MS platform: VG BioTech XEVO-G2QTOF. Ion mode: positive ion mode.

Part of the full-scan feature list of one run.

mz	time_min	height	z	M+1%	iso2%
110.020	3.67	6.5e2	-	-	-
456.684	3.68	4.9e2	-	-	-
130.967	3.68	5.9e2	-	-	-
158.006	3.68	7.8e2	-	-	-
369.119	3.68	1.0e3	-	-	-
409.141	3.68	7.2e2	-	-	-
667.232	3.68	5.1e2	-	-	-
456.183	3.69	8.5e2	-	-	-
248.113	3.69	6.2e2	-	-	-
178.059	3.69	4.8e2	-	-	-
248.117	3.69	1.1e3	-	-	-
456.179	3.69	8.2e2	-	-	-
369.149	3.70	4.9e2	-	-	-
604.220	3.71	8.0e2	-	-	-
203.126	3.71	1.5e3	-	-	-
131.049	3.71	1.0e3	-	-	-
221.157	3.72	6.9e2	-	-	-
250.132	3.72	5.4e2	-	-	-
585.208	3.72	7.7e2	-	-	-
158.005	3.73	5.6e2	-	-	-
316.172	3.73	5.4e2	-	-	-
209.045	3.73	1.1e3	-	-	-
604.227	3.73	9.2e2	-	-	-
385.112	3.73	6.4e2	1	24	-
601.231	3.74	8.6e2	-	-	-
611.162	3.74	6.6e2	-	-	-
131.050	3.74	5.4e2	-	-	-
604.215	3.74	6.4e2	-	-	-
917.239	3.74	5.7e2	-	-	-
705.238	3.74	7.8e2	-	-	-
933.252	3.75	6.4e2	-	-	-
916.250	3.75	1.4e3	-	-	-
316.166	3.75	5.9e2	-	-	-
131.086	3.75	5.0e2	-	-	-
435.141	3.75	7.4e2	-	-	-
613.338	3.76	7.9e2	-	-	-
689.303	3.76	6.2e2	-	-	-
191.107	3.76	8.2e2	-	-	-
359.168	3.76	5.2e2	-	-	-
503.087	3.76	5.2e2	-	-	-
